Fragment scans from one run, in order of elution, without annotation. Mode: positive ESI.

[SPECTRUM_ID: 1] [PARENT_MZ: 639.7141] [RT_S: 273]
 mass/charge    Rel. Int.
=========================
      85.096          497
      87.041          397
      89.054          326
     121.066          382
     124.077          487
     133.082          502
     155.096          256
     165.091          251
     166.090          522
     177.111          442
     193.119          286
     210.117          789
     265.160          321
     291.234          271
     325.196          206
     365.136          668
     397.227          206
     407.199          236
     451.230          206
     481.276          216
     495.250          206
     571.333          236
     632.396          362
     636.409          266
     637.368         1044
     637.715         1868
     638.042         1115
     639.709        10000

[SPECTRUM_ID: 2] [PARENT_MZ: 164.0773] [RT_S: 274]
 mass/charge    Rel. Int.
=========================
     105.030        10000
     106.034         1482
     164.077         4199

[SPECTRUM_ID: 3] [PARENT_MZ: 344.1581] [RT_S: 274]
 mass/charge    Rel. Int.
=========================
     105.030         1294
     163.074        10000
     164.077         1030

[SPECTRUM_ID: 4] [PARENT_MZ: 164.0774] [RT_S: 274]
 mass/charge    Rel. Int.
=========================
     105.030        10000
     106.034          729
     164.078         5033

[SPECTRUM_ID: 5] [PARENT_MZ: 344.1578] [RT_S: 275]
 mass/charge    Rel. Int.
=========================
     105.030         1322
     163.074        10000
     164.077         1138

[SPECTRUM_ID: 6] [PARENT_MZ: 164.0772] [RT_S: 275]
 mass/charge    Rel. Int.
=========================
     105.031        10000
     106.033         1036
     164.077         3835

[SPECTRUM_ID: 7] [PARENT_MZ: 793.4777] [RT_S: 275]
 mass/charge    Rel. Int.
=========================
      87.039          222
      89.055          273
     121.062           77
     133.083          533
     144.075          192
     149.093           81
     155.098          133
     166.087          102
     168.109           85
     177.113          260
     188.105          133
     199.122           98
     210.119          108
     221.140          241
     247.205          188
     265.165          155
     291.237          234
     292.239          116
     335.259           88
     353.224           89
     750.437           79
     760.465           98
     760.986          117
     782.474           77
     790.462          418
     790.994         1226
     791.498         1080
     793.473        10000

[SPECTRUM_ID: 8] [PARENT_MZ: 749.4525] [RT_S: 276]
 mass/charge    Rel. Int.
=========================
      85.097          100
      87.039           82
      89.056          418
     127.147           74
     131.068          100
     133.084          369
     144.075           96
     155.098          103
     165.089          100
     166.090           80
     175.096           86
     177.111          418
     199.124          203
     219.126           64
     221.137          285
     243.152          210
     247.205          125
     254.146          106
     265.167          167
     291.233          251
     309.188           93
     335.261          135
     738.455          158
     738.960           99
     746.438          362
     746.966         1448
     747.468          930
     749.447        10000

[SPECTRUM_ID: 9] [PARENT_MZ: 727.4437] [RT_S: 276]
 mass/charge    Rel. Int.
=========================
      87.040          174
      89.056          391
     117.087           92
     124.081           83
     133.084          786
     147.076           80
     155.099          234
     165.091          142
     166.090          159
     177.111          365
     199.124          111
     221.137          293
     243.151           99
     247.204          219
     265.164          254
     287.181          120
     291.233          321
     298.174           98
     309.185          103
     335.257          105
     381.111          107
     451.233           94
     716.444          108
     716.940          109
     724.431          393
     724.949          782
     725.455          884
     727.434        10000

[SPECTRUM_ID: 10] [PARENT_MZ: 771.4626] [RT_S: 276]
 mass/charge    Rel. Int.
=========================
      87.040          103
      89.055          311
     133.084          477
     146.093           82
     155.100          133
     163.071           82
     166.090          114
     177.113          211
     188.101           88
     199.124           88
     221.141          169
     243.155          102
     247.207          109
     287.180           82
     287.682          140
     291.231          262
     365.135          208
     407.204           96
     427.109          209
     428.112           92
     433.052          200
     445.119           91
     738.958          126
     760.466           93
     768.449          309
     768.981         1345
     769.484         1282
     771.459        10000

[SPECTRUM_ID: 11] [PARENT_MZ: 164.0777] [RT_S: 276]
 mass/charge    Rel. Int.
=========================
     105.030        10000
     106.034          816
     164.077         3492

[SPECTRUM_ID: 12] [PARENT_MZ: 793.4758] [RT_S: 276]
 mass/charge    Rel. Int.
=========================
      85.096          139
      89.055          320
     121.061          115
     124.077          151
     133.085          265
     161.111          105
     163.083           98
     165.090          258
     177.110          600
     221.134          182
     232.132          110
     235.133          112
     243.158          112
     247.207          179
     265.170          108
     291.233          440
     331.207           98
     365.137          177
     407.217          115
     595.330          105
     727.443          163
     760.440          132
     790.019          120
     790.434          151
     790.473          273
     790.992         1014
     791.492         1006
     793.472        10000

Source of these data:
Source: Homo sapiens
Acquired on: maXis
Clinical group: healthy
Material: feces
Data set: DrugMetabolism
Repository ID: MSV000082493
